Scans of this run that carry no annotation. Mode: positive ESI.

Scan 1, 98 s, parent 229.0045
{"masses": [158.9879,201.0096,186.9825,151.0390,168.9725,182.9991,157.9919,115.9821,200.0137,147.1163,141.9593,83.0218,184.9646,105.0337,159.9882,163.9399,181.9519,70.0653],
 "heights": [100,63,16,10,8,8,6,3,3,3,3,3,3,3,2,2,2,2]}

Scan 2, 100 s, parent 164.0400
{"masses": [141.0250,84.9598,135.0077,164.0414,139.9821,116.9971,102.9703,98.9866,116.9661,120.9808,100.0755,105.0332,56.9653,139.0293,140.9822,144.9925,80.9452,153.0182],
 "heights": [100,81,39,35,32,24,21,15,14,12,9,8,7,7,7,6,6,5]}

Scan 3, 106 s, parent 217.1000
{"masses": [61.0402,152.9736,116.9974,176.9712,156.9948,175.9716,170.9841,198.9974,146.9604,98.9864,135.0070,107.0492,133.1060],
 "heights": [100,89,52,50,47,38,30,29,29,27,25,21,18]}

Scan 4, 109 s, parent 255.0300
{"masses": [177.0294,152.9738,194.9955,159.0189,170.9843,116.9970,135.0075,98.9864,213.0060,83.0216,195.0398,134.9631,213.9230,74.9312],
 "heights": [100,56,44,43,37,26,23,21,21,12,10,8,2,2]}

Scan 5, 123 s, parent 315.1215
{"masses": [149.0597,105.0334,102.0912,230.8811,232.9272,250.9391,150.0632,84.9600,204.9344,149.0852],
 "heights": [100,19,14,7,6,3,3,3,2,2]}

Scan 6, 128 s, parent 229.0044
{"masses": [158.9879,201.0096,186.9833,168.9721,151.0387,163.9399,182.9987,157.9918,147.1164,105.0333,184.9647,141.9590,200.0134,159.9873,165.1270,181.9497,163.0030,115.9820],
 "heights": [100,59,21,9,9,7,5,5,4,3,3,3,3,3,3,3,3,3]}

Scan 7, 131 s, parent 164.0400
{"masses": [141.0249,84.9597,164.0413,139.9821,135.0076,116.9971,102.9702,116.9661,98.9866,120.9805,139.0295,100.0757,105.0335,56.9652,140.9822,80.9451,144.9920,141.9784],
 "heights": [100,65,37,31,28,19,17,15,11,10,8,8,7,6,6,5,5,5]}

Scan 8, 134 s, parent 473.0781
{"masses": [371.0246,371.0698,353.0598,389.0359,353.0133,335.0487,310.9528,397.0760,160.9951,51.9995],
 "heights": [100,72,65,58,22,11,5,5,5,4]}

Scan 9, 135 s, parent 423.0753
{"masses": [363.0434,371.0688,353.0590,381.0538,208.0395,335.0484,226.0497,364.0466,372.0736,317.0388,354.0644,230.0914,91.0146,82.9976,61.8923],
 "heights": [100,80,74,37,27,19,8,6,5,4,3,3,3,3,3]}

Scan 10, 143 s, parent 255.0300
{"masses": [177.0294,152.9737,170.9843,159.0188,194.9955,116.9970,135.0076,98.9866,213.0058,83.0216,134.9629,195.0398,74.9310,153.0181,56.9653],
 "heights": [100,75,49,48,38,35,35,32,20,16,11,10,3,3,2]}

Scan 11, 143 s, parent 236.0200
{"masses": [177.0295,152.9738,170.9844,116.9970,98.9865,135.0076,159.0188,194.9959,83.0216,134.9629,195.0399,213.0061,74.9313,153.0201,98.0231,84.9598],
 "heights": [100,74,61,55,52,46,37,22,17,13,8,7,5,4,3,3]}

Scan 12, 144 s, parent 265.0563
{"masses": [163.0025,144.9921,84.9598,205.0244,181.0130,130.0499,177.9674,101.9861,135.0074,61.0400,116.9968,102.9702,98.9865,151.0751],
 "heights": [100,32,17,15,13,8,7,5,5,5,3,2,2,2]}

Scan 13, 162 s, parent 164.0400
{"masses": [141.0249,164.0413,84.9597,139.9821,135.0076,116.9661,102.9701,116.9971,100.0759,139.0288,120.9806,56.9653,105.0337,140.0302,98.9867,141.9788,140.9828,80.9454],
 "heights": [100,45,44,27,21,13,12,11,8,7,6,6,6,6,5,5,5,4]}

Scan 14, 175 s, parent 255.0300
{"masses": [177.0294,152.9737,159.0188,170.9842,194.9954,116.9969,135.0076,98.9865,213.0062,83.0217,134.9627,195.0401,74.9312,153.0183],
 "heights": [100,61,52,46,38,32,28,27,19,19,11,11,3,2]}

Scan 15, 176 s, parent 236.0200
{"masses": [177.0294,152.9738,170.9842,116.9970,135.0075,98.9864,159.0189,194.9955,83.0216,134.9630,213.0056,195.0401,74.9309,170.9435,153.0183,177.0533,194.0006,147.9931],
 "heights": [100,82,60,44,44,40,39,17,13,13,11,6,5,4,4,3,3,3]}

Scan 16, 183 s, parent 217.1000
{"masses": [152.9739,170.9850,135.0075,176.9719,116.9971,98.9866,175.9719,194.9821,134.9630,182.1794,89.9639,128.9504,62.9158,146.9621,61.0399,97.9230,51.9614],
 "heights": [100,78,64,43,38,37,16,12,9,8,7,7,7,7,7,6,5]}

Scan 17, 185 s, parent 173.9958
{"masses": [130.0650,135.0076,125.0024,116.9971,128.9504,146.9615,98.9866,74.9314,152.9745,55.9351,170.9848,97.0076,135.9458,151.9383,89.9641,158.0038,106.9922,88.9688],
 "heights": [100,40,34,25,22,21,17,13,13,10,10,9,6,5,5,4,4,4]}

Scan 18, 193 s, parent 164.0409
{"masses": [141.0249,164.0412,84.9597,139.9820,135.0074,116.9659,140.0296,116.9969,102.9701,105.0332,139.0294,100.0757,98.9861,100.0242,140.9825,141.9787,80.9454],
 "heights": [100,35,34,21,14,12,8,8,8,7,7,7,6,4,4,4,3]}

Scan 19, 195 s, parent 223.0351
{"masses": [163.0025,84.9598,144.9917,155.9748,181.0715,135.0074,98.9865,116.9968,159.9691,113.9635,200.9720,181.0133,194.0912,177.9553,163.0751,102.9703,199.9965,101.9864],
 "heights": [100,27,27,26,25,24,18,17,17,17,16,13,12,10,6,6,6,6]}

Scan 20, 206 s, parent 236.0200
{"masses": [177.0293,152.9737,170.9842,135.0076,116.9969,98.9864,159.0188,194.9956,83.0218,195.0395,213.0059,153.0183,170.9438,74.9312,134.9633,56.9652,134.0235,176.0351],
 "heights": [100,84,65,48,46,43,41,22,21,14,10,5,5,4,4,3,3,2]}

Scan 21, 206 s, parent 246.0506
{"masses": [163.0025,144.9919,84.9597,181.0131,135.0076,116.9970,98.9864,205.0241,101.9861,102.9702,119.9965,177.0291,177.9665,186.0185,195.9777],
 "heights": [100,31,20,13,9,9,9,6,5,4,4,3,3,2,2]}

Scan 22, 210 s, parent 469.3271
{"masses": [102.0912,469.3278,123.1168,394.0462,227.7426],
 "heights": [100,55,14,7,6]}

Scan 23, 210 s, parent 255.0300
{"masses": [177.0294,152.9736,194.9956,159.0188,170.9841,135.0074,116.9971,213.0060,83.0216,98.9865,134.9630,195.0400,194.9188,134.0237,74.9312,80.9476],
 "heights": [100,71,52,51,43,30,29,26,24,23,10,9,6,3,3,2]}

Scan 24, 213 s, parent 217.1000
{"masses": [152.9736,170.9843,135.0076,116.9970,98.9866,176.9717,198.1487,175.9716,74.9311,128.9509,134.9632,194.9825,145.9783,134.8863,153.0181,171.9859,153.1262,152.1427],
 "heights": [100,100,56,54,29,25,20,18,10,10,9,7,6,6,6,5,5,5]}

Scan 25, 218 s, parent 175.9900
{"masses": [130.0651,135.0075,116.9970,125.0026,74.9310,170.9845,152.9741,128.9505,146.9612,98.9865,151.9373,84.9595,106.9920,97.0074,153.9563,89.9637,153.0182,133.9266],
 "heights": [100,53,36,26,23,20,15,15,13,12,10,6,6,6,5,5,5,4]}

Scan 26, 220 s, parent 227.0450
{"masses": [163.0025,84.9597,144.9920,135.0076,116.9971,102.9702,181.0131,98.9865,162.0072,86.0965,119.9968,101.9861,100.1120,186.0187,120.9808,153.0181,143.9966,163.9401],
 "heights": [100,39,29,15,13,11,11,11,7,7,6,6,5,4,3,3,3,3]}

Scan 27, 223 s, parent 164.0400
{"masses": [141.0248,164.0410,84.9597,139.9819,140.0299,135.0080,100.0756,116.9663,105.0332,139.0296,102.9702,100.0240,56.9652,116.9971,98.9865,120.9804,147.0448,140.9822],
 "heights": [100,40,22,18,13,13,10,10,8,8,7,6,5,4,4,4,3,2]}

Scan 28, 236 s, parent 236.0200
{"masses": [177.0294,152.9737,170.9840,135.0075,116.9970,159.0188,98.9865,194.9955,83.0216,195.0401,134.9632,213.0058,153.0180,74.9311,170.9440,208.0144,56.9652],
 "heights": [100,77,57,48,48,46,32,19,19,10,10,9,4,4,3,3,2]}

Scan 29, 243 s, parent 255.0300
{"masses": [177.0294,152.9737,170.9842,194.9954,159.0187,98.9864,135.0078,116.9968,83.0216,213.0065,134.9634,195.0402,80.9477,153.0185,159.1150,134.0244,127.8878],
 "heights": [100,75,50,46,46,29,24,23,22,20,13,11,3,3,2,2,2]}

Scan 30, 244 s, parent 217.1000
{"masses": [152.9735,170.9842,135.0076,116.9969,176.9717,98.9863,194.9814,74.9312,134.9641,121.1002,188.9949,106.0486,122.1435,110.8631,71.9591,56.9299],
 "heights": [100,71,42,34,24,23,9,6,5,4,4,4,4,4,3,3]}

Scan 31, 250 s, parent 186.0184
{"masses": [84.9597,163.0025,135.0075,116.9970,102.9701,126.0912,98.9864,120.9807,144.9920,181.0129,119.9968,101.9862,153.0181,125.1072,126.0549,56.9652,127.0944,143.9969],
 "heights": [100,49,38,25,24,21,17,12,12,7,7,6,5,5,5,4,3,3]}

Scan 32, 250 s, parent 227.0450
{"masses": [163.0025,84.9597,144.9919,135.0076,116.9971,181.0130,98.9864,102.9702,101.9862,162.0070,86.0965,120.9806,119.9968,186.0181,100.1120,114.0662],
 "heights": [100,46,26,16,15,13,11,9,8,8,5,5,4,3,3,3]}

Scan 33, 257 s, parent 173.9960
{"masses": [130.0651,135.0075,116.9971,74.9311,152.9738,98.9865,125.0023,146.9610,170.9839,153.0179,151.9379,128.9511,106.9918,84.9596,167.0243,163.0016,97.0073,158.0812],
 "heights": [100,48,29,19,17,17,14,13,12,9,6,4,4,4,3,3,3,3]}

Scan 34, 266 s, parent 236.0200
{"masses": [177.0294,152.9737,170.9842,135.0076,116.9970,159.0189,98.9865,83.0217,194.9950,195.0397,134.9631,213.0065,74.9310,170.9433,153.0180,56.9652,134.0237,200.0455],
 "heights": [100,78,54,49,43,39,30,17,15,12,9,8,7,7,6,3,3,2]}

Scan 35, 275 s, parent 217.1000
{"masses": [152.9737,170.9843,135.0076,116.9970,176.9718,98.9864,74.9311,128.9511,134.8861,134.9628,152.8975,167.0219,194.0017,90.9760,120.0096,153.9370,81.1169,59.0052],
 "heights": [100,75,48,47,25,25,15,6,6,5,4,4,4,4,3,3,3,3]}

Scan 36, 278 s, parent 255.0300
{"masses": [177.0294,152.9736,159.0190,194.9953,170.9843,116.9972,98.9867,135.0076,213.0062,83.0218,134.9630,195.0399,74.9310,250.9382,133.1012,60.9253,56.9651],
 "heights": [100,62,51,44,36,33,31,31,22,22,14,6,5,4,4,3,3]}

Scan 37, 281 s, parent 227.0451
{"masses": [163.0025,84.9597,144.9919,135.0076,116.9970,181.0130,98.9865,162.0072,102.9702,101.9862,120.9808,86.0965,119.9966,186.0188,100.1118,143.9967,161.9690],
 "heights": [100,41,27,16,12,12,11,10,9,5,4,4,4,4,3,3,2]}

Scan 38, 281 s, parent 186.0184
{"masses": [84.9597,163.0025,135.0076,116.9971,102.9702,126.0913,98.9865,144.9919,120.9808,119.9967,101.9861,181.0129,153.0181,126.0549,125.1071,162.0073,56.9652,98.0598],
 "heights": [100,58,45,28,26,23,20,15,15,9,8,7,7,5,5,5,4,3]}

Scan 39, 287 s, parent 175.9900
{"masses": [130.0651,135.0077,116.9971,74.9310,125.0024,152.9737,98.9865,84.9596,151.9381,170.9841,153.0183,116.0708,128.9512,148.0175,133.9283,92.9003,131.0682,106.9919],
 "heights": [100,52,29,16,15,14,14,14,13,12,5,4,4,4,3,3,3,3]}

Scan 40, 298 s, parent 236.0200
{"masses": [177.0294,152.9738,170.9842,116.9970,135.0074,159.0188,98.9865,83.0217,194.9952,213.0072,134.9632,195.0401,170.9439,74.9310,152.9326,153.0188,200.0452,193.9996],
 "heights": [100,83,65,51,49,43,36,24,21,13,12,10,8,8,4,4,3,3]}

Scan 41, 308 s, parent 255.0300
{"masses": [177.0296,152.9738,159.0193,98.9863,194.9953,170.9844,135.0078,116.9972,83.0216,213.0062,195.0401,134.9634,194.9186,109.1010,196.9861,100.9030,101.0999,57.0703],
 "heights": [100,57,48,44,41,39,36,32,27,17,8,8,6,5,4,4,4,4]}

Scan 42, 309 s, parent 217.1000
{"masses": [152.9737,170.9845,116.9970,135.0076,98.9865,74.9310,176.9718,134.9632,134.8867,153.9367,128.9506,146.9611,152.8969,194.9817,153.0180,176.9231,135.9261,166.1043],
 "heights": [100,86,49,47,31,17,15,12,6,5,5,5,4,4,4,3,3,3]}

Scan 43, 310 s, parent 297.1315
{"masses": [133.0647,61.0400,232.9272,250.9386,84.9599,214.9732],
 "heights": [100,19,13,10,6,2]}

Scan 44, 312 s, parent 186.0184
{"masses": [84.9597,163.0025,135.0075,102.9702,116.9970,98.9865,126.0912,120.9808,144.9919,119.9967,101.9863,181.0129,56.9652,153.0181,126.0550,125.1072,162.0078,143.9970],
 "heights": [100,55,41,26,25,16,16,14,14,9,7,6,5,5,5,4,4,3]}

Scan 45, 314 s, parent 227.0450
{"masses": [163.0025,84.9597,144.9919,135.0076,116.9971,181.0130,98.9865,162.0074,102.9701,101.9862,86.0963,119.9970,120.9810,186.0184,143.9966,100.1119,117.9794,161.9695],
 "heights": [100,46,25,17,13,11,11,10,10,6,5,4,4,3,3,2,2,2]}

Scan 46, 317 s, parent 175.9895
{"masses": [130.0651,135.0075,116.9969,170.9840,98.9865,151.9381,74.9310,152.9738,84.9596,125.0024,92.9003,153.0184,128.9506,131.0677,153.9374,146.9611,148.0748,133.9276],
 "heights": [100,51,24,17,16,15,15,13,9,8,4,4,3,3,3,3,3,3]}

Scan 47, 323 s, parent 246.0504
{"masses": [163.0026,144.9920,84.9598,181.0130,135.0078,98.9865,116.9969,205.0248,102.9702,186.0186,101.9859,120.9803],
 "heights": [100,28,21,12,11,9,9,6,6,5,4,3]}

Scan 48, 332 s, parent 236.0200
{"masses": [177.0295,152.9738,170.9844,116.9971,135.0076,159.0190,98.9866,194.9952,170.9436,83.0217,213.0060,195.0397,134.9633,152.9334,172.9777,74.9311,172.9426,200.0450],
 "heights": [100,76,64,44,42,40,37,20,19,19,10,9,9,8,8,4,4,3]}

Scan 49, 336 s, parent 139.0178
{"masses": [56.9653,113.9637,131.9743,116.9721,61.0401,121.0396,132.9694,97.9914,72.9374,116.0017,135.0075,96.0083,108.0149,122.0602,116.9969,111.9684,129.9789,98.9847],
 "heights": [100,25,18,12,10,8,5,5,5,4,4,4,3,3,2,2,2,2]}

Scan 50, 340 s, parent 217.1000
{"masses": [152.9740,170.9843,135.0078,116.9971,98.9865,153.9371,176.9721,74.9311,134.9631,194.0004,135.9259,151.9389,194.9815,128.9505,152.8961,171.9478,175.9901,171.1494],
 "heights": [100,74,46,41,32,27,20,15,7,5,5,5,5,4,4,4,4,3]}

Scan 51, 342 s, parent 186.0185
{"masses": [84.9598,163.0026,135.0076,116.9971,102.9702,98.9865,126.0913,120.9807,144.9921,119.9967,101.9861,117.9796,181.0133,153.0183,56.9652,119.9752,126.0550,116.9721],
 "heights": [100,55,44,28,27,17,17,16,14,8,7,7,7,6,5,5,4,4]}

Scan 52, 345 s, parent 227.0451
{"masses": [163.0027,84.9598,144.9920,135.0075,181.0130,116.9970,98.9866,102.9702,162.0074,101.9862,161.9699,117.9798,186.0188,119.9965,86.0967,120.9808,100.1122,143.9970],
 "heights": [100,49,27,16,15,14,11,11,11,7,7,6,5,5,5,4,3,3]}

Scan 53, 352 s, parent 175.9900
{"masses": [130.0652,135.0077,151.9390,74.9312,116.9971,170.9842,98.9866,92.9002,153.9370,84.9597,152.9742,133.9299,153.0182,56.9653,134.0710,128.9500,148.0864,131.0690],
 "heights": [100,53,30,24,18,15,14,12,12,11,5,5,5,4,4,4,3,3]}

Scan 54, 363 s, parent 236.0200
{"masses": [177.0294,152.9738,170.9842,116.9972,159.0190,135.0076,98.9865,170.9438,83.0215,194.9954,172.9778,134.9632,195.0408,152.9336,213.0066,172.9427,200.0466,74.9312],
 "heights": [100,87,55,53,46,44,42,40,17,15,14,12,12,11,6,5,4,3]}

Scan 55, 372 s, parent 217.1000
{"masses": [152.9737,170.9844,116.9971,153.9367,135.0076,98.9863,151.9389,176.9714,135.9266,74.9310,134.9627,56.9653,176.9535,133.9278,134.8868,171.9855,152.8967,194.9814],
 "heights": [100,71,56,56,45,29,20,20,18,17,7,7,6,6,6,5,4,4]}

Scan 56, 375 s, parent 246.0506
{"masses": [163.0026,144.9921,84.9597,181.0126,135.0075,186.0187,116.9971,180.9753,98.9863,101.9862,205.0243,83.0217,136.9855,120.9806,177.9673,102.9703,182.9711,119.9967],
 "heights": [100,29,22,13,10,9,8,6,6,6,6,3,3,3,3,3,3,2]}

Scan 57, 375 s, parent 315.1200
{"masses": [149.0597,105.0335,232.9284,150.0634,250.9387,84.9596,163.0030,104.0647,268.9099,216.9042],
 "heights": [100,22,11,7,6,5,3,3,3,3]}

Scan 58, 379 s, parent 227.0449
{"masses": [163.0025,84.9597,144.9920,135.0076,116.9971,98.9864,181.0129,161.9693,162.0074,102.9702,117.9798,114.9560,116.9717,163.9650,101.9863,119.9752,186.0183,143.9965],
 "heights": [100,52,30,15,15,12,12,12,12,11,11,6,6,6,5,5,5,4]}

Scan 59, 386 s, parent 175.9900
{"masses": [130.0651,135.0077,151.9401,153.9365,116.9968,74.9311,98.9865,152.9738,133.9286,170.9844,135.9264,84.9599,153.0181,171.9477,134.0709,146.9614,116.9719,163.0018],
 "heights": [100,54,52,39,23,19,18,15,15,14,14,13,5,5,5,4,4,4]}

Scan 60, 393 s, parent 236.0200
{"masses": [177.0294,152.9737,170.9842,116.9970,135.0075,159.0189,170.9449,98.9865,83.0216,194.9954,172.9429,134.9631,172.9775,195.0401,74.9313,213.0063,190.9877,152.9351],
 "heights": [100,86,64,63,54,48,35,32,28,17,16,16,15,12,6,6,5,4]}

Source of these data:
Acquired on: Q Exactive
Sample: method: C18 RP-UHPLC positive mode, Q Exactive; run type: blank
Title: SEED Grants - - Urine
Tags: GNPS, Urine, SEED Grants, Metabolomics
